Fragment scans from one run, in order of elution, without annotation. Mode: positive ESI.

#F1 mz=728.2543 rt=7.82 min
mz=710.5598; i=7
mz=587.5361; i=25
mz=390.2922; i=4
mz=390.2698; i=38
mz=339.2890; i=100
mz=310.3169; i=2
mz=135.1148; i=3

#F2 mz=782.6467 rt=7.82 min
mz=782.6402; i=100
mz=641.5815; i=21
mz=620.5959; i=7
mz=604.5922; i=3
mz=602.5823; i=22
mz=590.5809; i=2
mz=390.3079; i=2
mz=389.3016; i=1
mz=264.2658; i=10
mz=252.2667; i=1

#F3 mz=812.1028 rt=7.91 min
mz=794.6734; i=15
mz=793.6693; i=100
mz=649.6295; i=10
mz=632.6243; i=5
mz=631.6184; i=67
mz=630.6160; i=13
mz=613.6085; i=24
mz=612.6042; i=4
mz=265.2717; i=17
mz=264.2680; i=24

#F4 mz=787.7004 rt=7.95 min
mz=785.1539; i=6
mz=769.6605; i=28
mz=625.6268; i=3
mz=607.6098; i=6
mz=606.6083; i=2
mz=605.6035; i=2
mz=265.2711; i=2
mz=264.2693; i=2
mz=184.0731; i=100
mz=124.9999; i=3

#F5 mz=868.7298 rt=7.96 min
mz=868.7278; i=100
mz=865.9622; i=1
mz=810.6762; i=8
mz=792.6692; i=25
mz=648.6252; i=2
mz=630.6141; i=11
mz=612.6047; i=2
mz=264.2677; i=2
mz=184.0717; i=1
mz=59.0635; i=3

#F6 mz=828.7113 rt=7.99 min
mz=811.6821; i=6
mz=810.6707; i=12
mz=793.6718; i=6
mz=666.6365; i=100
mz=648.6262; i=57
mz=631.6180; i=2
mz=630.6116; i=6
mz=284.2932; i=1
mz=184.0731; i=13

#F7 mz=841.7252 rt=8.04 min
mz=823.6827; i=100
mz=679.6373; i=4
mz=661.6293; i=30
mz=660.6273; i=6
mz=656.5715; i=4
mz=643.6249; i=22
mz=642.6158; i=4
mz=631.6114; i=4
mz=185.0774; i=13
mz=184.0738; i=73

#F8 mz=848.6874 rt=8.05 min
mz=831.7031; i=7
mz=790.6281; i=100
mz=707.5947; i=15
mz=686.6423; i=2
mz=669.6409; i=3
mz=668.6544; i=2
mz=663.6190; i=29
mz=662.6111; i=5
mz=661.6068; i=3
mz=184.0720; i=12

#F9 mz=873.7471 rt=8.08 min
mz=816.6492; i=1
mz=815.6951; i=100
mz=786.6812; i=2
mz=689.6387; i=1
mz=688.6255; i=47
mz=687.6237; i=5
mz=184.0729; i=14

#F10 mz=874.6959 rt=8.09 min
mz=816.6464; i=100
mz=689.6415; i=51
mz=184.0735; i=9

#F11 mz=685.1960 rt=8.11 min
mz=685.2021; i=100
mz=430.0915; i=19
mz=429.0804; i=6
mz=401.9975; i=2
mz=356.0721; i=2
mz=356.0567; i=3
mz=342.0284; i=4
mz=342.0139; i=5
mz=341.0191; i=6
mz=222.0773; i=2

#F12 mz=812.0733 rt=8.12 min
mz=793.6712; i=100
mz=650.6414; i=97
mz=649.6273; i=7
mz=632.6301; i=49
mz=631.6176; i=46
mz=630.6163; i=7
mz=613.6088; i=11
mz=264.2682; i=6
mz=263.2549; i=7
mz=262.2520; i=12

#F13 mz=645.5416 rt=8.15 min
mz=645.5408; i=100
mz=627.6174; i=2
mz=627.5342; i=8
mz=361.2716; i=2
mz=341.3025; i=19
mz=287.2365; i=10
mz=269.2274; i=5
mz=265.2742; i=3
mz=264.2678; i=4
mz=203.1779; i=3

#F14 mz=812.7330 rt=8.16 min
mz=794.6794; i=13
mz=650.6422; i=100
mz=632.6310; i=56
mz=631.6164; i=2
mz=614.6204; i=3
mz=284.2953; i=2
mz=282.2797; i=2
mz=265.2705; i=1
mz=264.2680; i=2
mz=184.0721; i=3

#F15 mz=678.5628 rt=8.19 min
mz=678.5593; i=100
mz=661.5492; i=3
mz=661.4837; i=3
mz=660.6465; i=5
mz=660.6039; i=5
mz=601.5182; i=5
mz=573.4857; i=23
mz=407.3107; i=24
mz=381.3002; i=17
mz=379.2885; i=4

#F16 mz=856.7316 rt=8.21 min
mz=856.7227; i=100
mz=838.6971; i=31
mz=798.6832; i=3
mz=780.6653; i=12
mz=694.6600; i=3
mz=676.6506; i=10
mz=659.5923; i=9
mz=658.6339; i=6
mz=618.6149; i=5
mz=339.2889; i=3

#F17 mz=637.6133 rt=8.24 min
mz=637.6127; i=25
mz=619.6170; i=100
mz=605.5522; i=6
mz=603.5741; i=13
mz=602.5242; i=12
mz=581.2723; i=11
mz=581.2353; i=44
mz=525.1804; i=32
mz=265.2736; i=22
mz=264.2644; i=26

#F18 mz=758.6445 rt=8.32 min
mz=740.5886; i=10
mz=617.5842; i=61
mz=420.3227; i=70
mz=395.3513; i=22
mz=392.2912; i=18
mz=390.2751; i=19
mz=369.3353; i=36
mz=367.3198; i=40
mz=364.2589; i=9
mz=339.2885; i=100

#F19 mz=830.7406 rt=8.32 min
mz=828.0132; i=6
mz=813.6937; i=6
mz=812.6841; i=85
mz=795.6895; i=7
mz=668.6512; i=71
mz=650.6377; i=59
mz=649.6287; i=6
mz=632.6235; i=20
mz=631.6171; i=6
mz=184.0732; i=100

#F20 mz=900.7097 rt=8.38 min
mz=900.7175; i=34
mz=842.6561; i=100
mz=813.6978; i=18
mz=812.6987; i=7
mz=795.6866; i=30
mz=794.6814; i=12
mz=715.6497; i=5
mz=633.6335; i=8
mz=632.6248; i=5
mz=184.0730; i=8

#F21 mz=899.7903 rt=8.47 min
mz=882.7442; i=5
mz=841.7103; i=100
mz=839.6826; i=19
mz=812.7121; i=3
mz=812.6870; i=8
mz=794.6818; i=18
mz=720.6877; i=9
mz=714.6427; i=16
mz=632.6266; i=8
mz=184.0727; i=12

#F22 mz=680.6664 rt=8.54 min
mz=663.4453; i=48
mz=662.6553; i=7
mz=607.3888; i=12
mz=575.4994; i=100
mz=551.3235; i=8
mz=495.2628; i=6
mz=409.3307; i=14
mz=407.3143; i=92
mz=383.3126; i=71
mz=381.2981; i=13

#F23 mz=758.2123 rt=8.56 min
mz=758.2159; i=100
mz=503.1005; i=9
mz=429.0888; i=6
mz=415.0350; i=4
mz=355.0699; i=4
mz=341.0179; i=5
mz=339.2889; i=1
mz=326.9657; i=2
mz=281.0496; i=11
mz=221.0811; i=2

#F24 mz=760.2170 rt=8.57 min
mz=760.2160; i=100
mz=505.1060; i=6
mz=431.0870; i=2
mz=429.0869; i=2
mz=415.0341; i=2
mz=355.0671; i=2
mz=283.0502; i=3
mz=282.0485; i=2
mz=281.0514; i=6
mz=184.0727; i=31

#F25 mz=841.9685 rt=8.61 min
mz=839.6899; i=6
mz=837.6891; i=5
mz=823.7051; i=5
mz=782.6266; i=10
mz=679.6743; i=59
mz=678.6718; i=8
mz=661.6658; i=38
mz=660.6627; i=5
mz=658.6331; i=4
mz=184.0735; i=100

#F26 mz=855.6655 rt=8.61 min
mz=855.6660; i=100
mz=845.6740; i=1
mz=844.6747; i=38
mz=839.6899; i=1
mz=807.5897; i=4
mz=796.6001; i=1
mz=714.6438; i=63
mz=713.6437; i=5
mz=683.5887; i=2
mz=184.0728; i=6

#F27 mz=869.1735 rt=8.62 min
mz=869.1698; i=84
mz=867.6633; i=83
mz=866.6548; i=96
mz=845.6775; i=64
mz=844.6767; i=75
mz=809.5920; i=50
mz=808.5878; i=17
mz=685.6013; i=27
mz=683.5945; i=15
mz=184.0731; i=100

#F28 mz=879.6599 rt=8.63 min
mz=871.6867; i=4
mz=870.7087; i=5
mz=870.6714; i=5
mz=866.6590; i=86
mz=820.5906; i=6
mz=807.5625; i=4
mz=738.6465; i=100
mz=709.6166; i=4
mz=695.5798; i=4
mz=683.5853; i=6

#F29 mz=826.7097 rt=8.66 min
mz=826.7056; i=62
mz=808.6972; i=100
mz=664.6568; i=5
mz=646.6450; i=41
mz=630.6496; i=2
mz=628.6292; i=14
mz=616.6376; i=1
mz=282.2775; i=2
mz=264.2675; i=17
mz=252.2686; i=1

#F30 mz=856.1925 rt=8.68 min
mz=845.6715; i=75
mz=844.6736; i=83
mz=838.7067; i=100
mz=808.5855; i=7
mz=807.5804; i=7
mz=714.6383; i=6
mz=683.5937; i=6
mz=676.6563; i=29
mz=658.6461; i=23
mz=184.0739; i=17

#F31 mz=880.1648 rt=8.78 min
mz=880.1640; i=81
mz=867.6639; i=76
mz=866.6578; i=100
mz=845.6857; i=8
mz=834.6111; i=10
mz=833.6118; i=6
mz=833.5831; i=7
mz=808.5840; i=9
mz=807.5798; i=11
mz=683.5900; i=9

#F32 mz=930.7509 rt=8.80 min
mz=930.7476; i=39
mz=872.6962; i=100
mz=871.6880; i=12
mz=845.6820; i=1
mz=185.0759; i=1
mz=184.0730; i=5

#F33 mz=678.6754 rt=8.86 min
mz=678.6739; i=56
mz=661.6098; i=4
mz=661.4469; i=4
mz=660.6595; i=100
mz=658.5590; i=4
mz=642.6896; i=3
mz=642.6531; i=8
mz=292.3040; i=3
mz=264.2675; i=26
mz=59.0639; i=3

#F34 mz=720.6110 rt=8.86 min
mz=703.5790; i=16
mz=605.5447; i=100
mz=601.5121; i=42
mz=579.5282; i=20
mz=423.3442; i=37
mz=421.3293; i=38
mz=340.2938; i=13
mz=310.3103; i=16
mz=283.2809; i=15
mz=282.2794; i=16

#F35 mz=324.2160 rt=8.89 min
mz=324.2149; i=100
mz=307.2582; i=7
mz=279.2297; i=6
mz=279.1862; i=2
mz=279.1565; i=80
mz=223.1170; i=6
mz=205.0875; i=31
mz=181.0558; i=5
mz=149.0234; i=62
mz=127.1116; i=4

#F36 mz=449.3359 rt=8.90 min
mz=449.3364; i=100
mz=393.2875; i=2
mz=368.3434; i=2
mz=336.1725; i=3
mz=322.2076; i=3
mz=321.2082; i=11
mz=86.0975; i=1
mz=59.0629; i=48

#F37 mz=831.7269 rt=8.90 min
mz=690.6423; i=100
mz=689.6404; i=12
mz=184.0725; i=2

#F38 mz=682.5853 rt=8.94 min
mz=682.5898; i=100
mz=665.4634; i=10
mz=664.6807; i=4
mz=609.3936; i=2
mz=577.5150; i=37
mz=496.2769; i=1
mz=411.3488; i=3
mz=409.3300; i=39
mz=383.3150; i=27
mz=381.2998; i=2

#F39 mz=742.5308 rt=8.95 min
mz=742.5390; i=89
mz=725.5130; i=25
mz=725.4835; i=5
mz=707.5460; i=3
mz=627.5281; i=100
mz=601.5058; i=10
mz=421.2738; i=5
mz=341.3024; i=16
mz=287.2373; i=5
mz=155.0087; i=4

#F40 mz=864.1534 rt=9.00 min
mz=864.1521; i=100
mz=860.7076; i=8
mz=859.7170; i=10
mz=859.6824; i=9
mz=858.6846; i=57
mz=855.6179; i=9
mz=854.6683; i=11
mz=846.6864; i=16
mz=828.7275; i=13
mz=689.6480; i=16

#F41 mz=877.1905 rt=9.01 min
mz=877.1887; i=100
mz=873.7078; i=64
mz=872.6998; i=91
mz=859.6995; i=79
mz=858.6855; i=87
mz=821.5859; i=10
mz=691.6398; i=24
mz=577.5134; i=11
mz=185.0755; i=9
mz=184.0722; i=50

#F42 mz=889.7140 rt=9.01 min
mz=889.7155; i=100
mz=884.7104; i=4
mz=872.7038; i=8
mz=854.7261; i=30
mz=831.6733; i=20
mz=704.6608; i=13
mz=692.6510; i=8
mz=690.6379; i=14
mz=427.4001; i=3
mz=184.0723; i=3

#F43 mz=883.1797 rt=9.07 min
mz=883.1915; i=9
mz=874.7139; i=4
mz=873.7067; i=13
mz=872.7030; i=100
mz=871.6906; i=9
mz=870.6882; i=9
mz=835.6240; i=8
mz=711.6116; i=4
mz=689.6594; i=3
mz=184.0746; i=8

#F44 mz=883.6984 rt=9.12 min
mz=883.6951; i=25
mz=873.7095; i=5
mz=872.7071; i=100
mz=835.6091; i=12
mz=711.6255; i=5
mz=689.6398; i=2
mz=184.0729; i=8

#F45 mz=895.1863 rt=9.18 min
mz=895.1837; i=50
mz=836.6141; i=33
mz=835.6141; i=100
mz=712.6274; i=15
mz=711.6226; i=79
mz=690.6464; i=4
mz=689.6384; i=26
mz=146.9810; i=9

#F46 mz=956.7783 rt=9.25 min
mz=956.7759; i=37
mz=898.7219; i=100
mz=896.6874; i=3
mz=873.7113; i=21
mz=872.7159; i=2
mz=184.0737; i=6

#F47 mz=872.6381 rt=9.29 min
mz=869.9236; i=32
mz=687.6251; i=5
mz=608.4636; i=10
mz=184.9619; i=4
mz=184.0730; i=100
mz=125.0002; i=7

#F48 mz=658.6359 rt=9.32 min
mz=658.6446; i=78
mz=640.6259; i=100
mz=360.3514; i=12

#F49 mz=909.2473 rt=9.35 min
mz=909.2546; i=100
mz=896.6946; i=5
mz=895.6871; i=6
mz=894.6833; i=7
mz=873.7188; i=3
mz=872.7042; i=6
mz=432.0909; i=3
mz=431.0824; i=4
mz=430.0902; i=5
mz=184.0722; i=3

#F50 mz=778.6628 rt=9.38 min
mz=778.6519; i=100
mz=761.6419; i=11
mz=761.6146; i=8
mz=743.6233; i=85
mz=725.6016; i=7
mz=605.5529; i=10
mz=473.3346; i=20
mz=389.2974; i=6
mz=387.2815; i=6
mz=221.0480; i=14

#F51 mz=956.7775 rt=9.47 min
mz=956.7883; i=84
mz=898.7216; i=100
mz=896.6904; i=3
mz=896.6409; i=3
mz=873.7128; i=6
mz=184.0728; i=5

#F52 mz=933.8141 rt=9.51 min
mz=933.8079; i=100
mz=898.8038; i=1
mz=894.6722; i=1
mz=875.7114; i=31
mz=874.7038; i=4
mz=846.6864; i=3
mz=634.5112; i=2
mz=602.5231; i=2
mz=184.0727; i=2
mz=59.0629; i=2

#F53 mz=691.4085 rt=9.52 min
mz=691.4129; i=33
mz=576.5081; i=9
mz=413.2654; i=100
mz=301.1414; i=25

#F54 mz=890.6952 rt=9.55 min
mz=886.7233; i=19
mz=873.7475; i=33
mz=872.7061; i=19
mz=619.5231; i=15
mz=617.5099; i=93
mz=603.5328; i=19
mz=593.5116; i=19
mz=591.4934; i=100
mz=577.5167; i=46
mz=575.4981; i=40

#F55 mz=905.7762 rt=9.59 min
mz=905.7781; i=100
mz=888.7061; i=1
mz=887.7134; i=1
mz=847.6948; i=14
mz=846.6473; i=1
mz=845.6168; i=1
mz=606.5128; i=1
mz=603.5276; i=2
mz=184.0728; i=1
mz=59.0633; i=2

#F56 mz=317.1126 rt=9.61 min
mz=317.1145; i=100
mz=300.2473; i=2
mz=300.1531; i=3
mz=282.2456; i=4
mz=257.2484; i=5
mz=256.9622; i=17
mz=102.0897; i=2
mz=98.9740; i=1
mz=88.1132; i=4
mz=59.0641; i=2

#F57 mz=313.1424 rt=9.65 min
mz=313.1381; i=39
mz=295.2114; i=3
mz=281.2440; i=4
mz=271.9500; i=3
mz=263.2311; i=4
mz=239.0639; i=4
mz=205.0863; i=32
mz=170.0837; i=3
mz=149.0218; i=100
mz=91.0549; i=80

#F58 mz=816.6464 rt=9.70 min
mz=799.6769; i=44
mz=601.5156; i=28
mz=599.5012; i=64
mz=573.4857; i=31
mz=571.4689; i=26
mz=547.4704; i=16
mz=545.4543; i=46
mz=521.4550; i=29
mz=519.4386; i=100
mz=517.4235; i=29

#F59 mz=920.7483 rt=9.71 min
mz=920.7398; i=100
mz=903.7991; i=5
mz=885.7769; i=10
mz=775.6608; i=5
mz=764.6345; i=3
mz=735.6337; i=3
mz=605.5475; i=3
mz=603.5314; i=24
mz=601.5157; i=5
mz=575.4985; i=10

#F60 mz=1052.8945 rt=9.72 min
mz=1052.8875; i=100
mz=1034.9337; i=2
mz=1034.8794; i=8
mz=640.6158; i=2
mz=626.6005; i=3
mz=589.5578; i=2
mz=586.5787; i=2
mz=394.3997; i=3
mz=366.3773; i=2
mz=264.2672; i=2

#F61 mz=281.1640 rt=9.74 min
mz=281.1647; i=24
mz=207.0911; i=19
mz=206.0855; i=7
mz=205.0832; i=4
mz=151.0281; i=100
mz=150.0265; i=88
mz=149.0236; i=60
mz=123.0327; i=3
mz=122.0327; i=3
mz=121.0282; i=3

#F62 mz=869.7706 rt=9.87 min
mz=852.7117; i=100
mz=602.5173; i=17
mz=600.5023; i=26
mz=598.4891; i=59
mz=597.4842; i=27
mz=596.4731; i=30
mz=574.4890; i=92
mz=573.4850; i=49
mz=572.4733; i=61
mz=571.4703; i=34

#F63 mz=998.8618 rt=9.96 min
mz=900.7324; i=41
mz=581.5576; i=11
mz=563.5349; i=16
mz=555.5283; i=57
mz=553.5162; i=14
mz=537.5223; i=100
mz=535.5093; i=18
mz=427.3018; i=19
mz=313.2716; i=48
mz=184.0724; i=14

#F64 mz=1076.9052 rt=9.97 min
mz=1058.9176; i=100
mz=650.6403; i=64
mz=649.6309; i=2
mz=648.6318; i=5
mz=632.6293; i=31
mz=631.6172; i=9
mz=630.6130; i=6
mz=427.3023; i=3
mz=265.2668; i=2
mz=264.2684; i=3

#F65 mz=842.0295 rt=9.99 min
mz=782.5673; i=6
mz=661.6497; i=8
mz=658.6470; i=8
mz=603.5810; i=7
mz=423.4550; i=7
mz=422.4278; i=15
mz=265.2753; i=5
mz=185.0743; i=4
mz=184.0720; i=100

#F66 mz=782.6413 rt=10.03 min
mz=782.6435; i=100
mz=723.4896; i=5
mz=620.5911; i=5
mz=604.6060; i=4
mz=602.5849; i=22
mz=599.4966; i=6
mz=590.5856; i=2
mz=356.3547; i=2
mz=264.2680; i=9
mz=184.0720; i=3

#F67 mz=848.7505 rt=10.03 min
mz=848.7509; i=100
mz=831.7290; i=6
mz=577.5045; i=10
mz=576.5042; i=9
mz=575.4964; i=8
mz=574.4841; i=4
mz=551.4894; i=6
mz=550.4866; i=5
mz=549.4794; i=7
mz=548.4760; i=4

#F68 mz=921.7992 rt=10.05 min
mz=904.7456; i=87
mz=624.5052; i=57
mz=623.5010; i=29
mz=622.4880; i=34
mz=602.5211; i=66
mz=601.5176; i=38
mz=600.5054; i=100
mz=599.5021; i=56
mz=576.5048; i=36
mz=575.5035; i=22

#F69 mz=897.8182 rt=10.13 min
mz=880.7414; i=100
mz=626.5194; i=16
mz=602.5195; i=69
mz=601.5168; i=40
mz=600.5035; i=85
mz=599.5012; i=52
mz=598.4891; i=65
mz=597.4855; i=37
mz=576.5045; i=37
mz=575.5013; i=23

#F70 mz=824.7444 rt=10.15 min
mz=824.7491; i=100
mz=579.5131; i=8
mz=578.5093; i=10
mz=577.5100; i=8
mz=552.4969; i=7
mz=551.4852; i=13
mz=550.4796; i=14
mz=549.4778; i=9
mz=526.4764; i=6
mz=525.4768; i=8

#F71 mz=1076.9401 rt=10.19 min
mz=1076.9335; i=51
mz=1058.9237; i=100
mz=650.6387; i=5
mz=632.6306; i=25
mz=630.6124; i=2
mz=616.6366; i=1
mz=614.6203; i=7
mz=427.3036; i=4
mz=264.2675; i=6

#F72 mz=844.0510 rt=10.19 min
mz=841.9998; i=4
mz=825.7015; i=4
mz=689.6509; i=6
mz=659.5895; i=18
mz=573.4796; i=3
mz=549.4892; i=3
mz=185.0765; i=2
mz=184.0738; i=100

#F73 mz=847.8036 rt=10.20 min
mz=830.7260; i=51
mz=602.5191; i=67
mz=576.5019; i=100
mz=575.4986; i=74
mz=574.4871; i=96
mz=573.4835; i=72
mz=550.4864; i=89
mz=549.4832; i=72
mz=548.4720; i=66
mz=547.4690; i=49

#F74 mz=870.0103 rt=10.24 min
mz=855.7595; i=34
mz=855.7084; i=15
mz=837.7198; i=11
mz=782.5647; i=18
mz=684.6210; i=10
mz=601.5070; i=9
mz=573.4877; i=9
mz=572.4741; i=9
mz=269.2253; i=8
mz=184.0733; i=100

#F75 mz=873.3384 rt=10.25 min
mz=856.7429; i=33
mz=855.7394; i=28
mz=602.5191; i=21
mz=601.5150; i=41
mz=600.5043; i=34
mz=599.4995; i=80
mz=576.5028; i=39
mz=575.4988; i=100
mz=574.4888; i=24
mz=573.4846; i=51

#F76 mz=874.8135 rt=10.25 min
mz=857.7454; i=98
mz=603.5225; i=49
mz=602.5187; i=42
mz=601.5066; i=89
mz=600.5036; i=80
mz=599.5008; i=29
mz=577.5056; i=100
mz=576.5023; i=100
mz=575.4948; i=82
mz=574.4879; i=54

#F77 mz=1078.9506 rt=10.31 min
mz=1078.9464; i=88
mz=1060.9398; i=100
mz=796.6871; i=3
mz=795.6851; i=2
mz=652.6534; i=12
mz=650.6392; i=3
mz=634.6449; i=3
mz=632.6298; i=14
mz=614.6194; i=5
mz=264.2671; i=5

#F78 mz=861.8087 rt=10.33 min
mz=602.5207; i=57
mz=590.5182; i=33
mz=588.5042; i=85
mz=587.5006; i=40
mz=576.5048; i=80
mz=575.5009; i=41
mz=564.5040; i=100
mz=563.5008; i=59
mz=562.4888; i=67
mz=561.4850; i=33

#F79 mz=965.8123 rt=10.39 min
mz=965.8235; i=100
mz=962.7063; i=1
mz=907.7835; i=1
mz=907.7501; i=3
mz=905.7557; i=6
mz=883.7446; i=3
mz=880.7424; i=32
mz=879.7726; i=1
mz=864.7504; i=2
mz=59.0635; i=4

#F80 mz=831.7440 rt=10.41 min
mz=831.7339; i=100
mz=813.7260; i=6
mz=690.6445; i=24
mz=603.5368; i=3
mz=577.5209; i=11
mz=575.4989; i=60
mz=551.5012; i=37
mz=549.4875; i=13
mz=313.2751; i=2
mz=184.0745; i=3

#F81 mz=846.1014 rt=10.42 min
mz=661.6152; i=31
mz=660.5833; i=5
mz=575.4926; i=11
mz=573.4877; i=7
mz=549.4833; i=10
mz=547.4760; i=5
mz=185.0845; i=5
mz=185.0730; i=10
mz=184.0719; i=100

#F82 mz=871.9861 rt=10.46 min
mz=687.6121; i=4
mz=686.6045; i=7
mz=599.5009; i=7
mz=575.5001; i=8
mz=574.4888; i=6
mz=573.4830; i=6
mz=185.0785; i=8
mz=184.0732; i=100

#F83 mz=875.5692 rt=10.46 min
mz=858.7599; i=36
mz=604.5350; i=23
mz=603.5338; i=12
mz=602.5204; i=100
mz=601.5167; i=82
mz=578.5195; i=85
mz=577.5164; i=74
mz=576.5044; i=94
mz=575.5014; i=86
mz=574.4897; i=9

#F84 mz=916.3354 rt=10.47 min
mz=916.3344; i=100
mz=913.4083; i=1
mz=614.8914; i=3
mz=613.8887; i=26
mz=612.8831; i=58
mz=611.8754; i=63
mz=610.8696; i=8

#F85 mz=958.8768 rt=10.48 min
mz=958.8704; i=100
mz=955.7841; i=1
mz=900.7465; i=2
mz=871.6991; i=1
mz=603.5199; i=1
mz=102.1283; i=16
mz=88.1133; i=3
mz=74.0982; i=2

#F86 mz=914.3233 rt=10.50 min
mz=914.3237; i=100
mz=897.7858; i=4
mz=617.5466; i=9
mz=615.5325; i=12
mz=613.8888; i=4
mz=612.8792; i=11
mz=611.8753; i=20
mz=610.8677; i=28
mz=609.8633; i=23
mz=601.5159; i=10

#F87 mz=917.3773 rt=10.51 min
mz=617.5414; i=1
mz=614.8939; i=5
mz=613.8889; i=59
mz=612.8828; i=100
mz=611.8706; i=10

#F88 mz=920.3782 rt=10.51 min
mz=616.9028; i=6
mz=615.8915; i=100
mz=614.8894; i=84
mz=613.8885; i=27
mz=88.1131; i=13

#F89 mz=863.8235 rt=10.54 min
mz=590.5204; i=100
mz=589.5168; i=46
mz=578.5195; i=42
mz=577.5146; i=23
mz=576.5048; i=67
mz=575.5029; i=33
mz=566.5206; i=53
mz=565.5157; i=29
mz=564.5039; i=59
mz=563.5021; i=30

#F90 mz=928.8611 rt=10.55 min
mz=911.7945; i=89
mz=655.5530; i=27
mz=631.5599; i=35
mz=629.5443; i=100
mz=628.5367; i=49
mz=627.5316; i=28
mz=605.5399; i=32
mz=604.5355; i=32
mz=603.5306; i=41
mz=578.5184; i=30

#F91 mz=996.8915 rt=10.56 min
mz=996.8866; i=100
mz=936.7961; i=1
mz=936.7097; i=1
mz=865.7770; i=1
mz=856.7502; i=2
mz=651.5449; i=1
mz=88.1133; i=11

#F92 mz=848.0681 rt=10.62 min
mz=830.7528; i=23
mz=662.6038; i=67
mz=576.5090; i=100
mz=575.4993; i=77
mz=574.5128; i=30
mz=574.4840; i=46
mz=573.4893; i=38
mz=549.4987; i=29
mz=548.4669; i=37
mz=184.0688; i=43

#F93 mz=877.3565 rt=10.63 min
mz=860.7723; i=4
mz=605.5471; i=5
mz=604.5352; i=36
mz=603.5300; i=85
mz=580.5347; i=7
mz=579.5302; i=14
mz=578.5182; i=42
mz=577.5146; i=100
mz=576.5048; i=10
mz=575.5008; i=20

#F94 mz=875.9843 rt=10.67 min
mz=690.6408; i=26
mz=604.5385; i=12
mz=603.5317; i=81
mz=602.5181; i=55
mz=601.5147; i=23
mz=579.5312; i=25
mz=578.5195; i=38
mz=577.5165; i=100
mz=576.5039; i=58
mz=575.5012; i=62

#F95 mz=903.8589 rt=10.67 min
mz=900.9342; i=7
mz=886.7888; i=44
mz=630.5509; i=15
mz=606.5479; i=51
mz=605.5472; i=42
mz=604.5330; i=100
mz=603.5291; i=79
mz=602.5183; i=57
mz=601.5143; i=45
mz=576.5048; i=8

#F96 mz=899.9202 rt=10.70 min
mz=882.7582; i=46
mz=604.5435; i=9
mz=603.5381; i=8
mz=602.5161; i=100
mz=601.5200; i=47
mz=600.5012; i=69
mz=599.5225; i=9
mz=599.4955; i=18
mz=578.5247; i=7
mz=184.0733; i=16

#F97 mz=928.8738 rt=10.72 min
mz=911.8041; i=63
mz=893.7943; i=10
mz=655.5643; i=7
mz=631.5635; i=74
mz=629.5477; i=100
mz=627.5331; i=48
mz=605.5483; i=32
mz=603.5320; i=60
mz=601.5166; i=72
mz=599.5021; i=13

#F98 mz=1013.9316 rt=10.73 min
mz=996.6843; i=23
mz=895.7856; i=23
mz=895.7496; i=47
mz=895.7026; i=35
mz=855.7260; i=47
mz=771.6066; i=27
mz=604.5266; i=25
mz=129.1000; i=24
mz=103.0885; i=26
mz=102.1263; i=100

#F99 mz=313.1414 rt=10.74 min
mz=313.1444; i=57
mz=296.2279; i=4
mz=296.1981; i=10
mz=212.1250; i=5
mz=205.0894; i=38
mz=149.0230; i=100
mz=121.0322; i=13
mz=91.0557; i=75
mz=88.1119; i=3
mz=57.0708; i=2

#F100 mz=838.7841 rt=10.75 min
mz=838.7786; i=100
mz=779.6072; i=10
mz=779.5509; i=4
mz=761.4832; i=4
mz=655.6044; i=3
mz=579.5273; i=6
mz=565.5169; i=48
mz=551.4970; i=24
mz=537.4762; i=3
mz=184.0711; i=3

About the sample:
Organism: Mus musculus
Sample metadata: treatment: high-fat diet plus streptozotocin; strain: C57BL/6; time: 16 weeks of age; material: sciatic nerve
Title: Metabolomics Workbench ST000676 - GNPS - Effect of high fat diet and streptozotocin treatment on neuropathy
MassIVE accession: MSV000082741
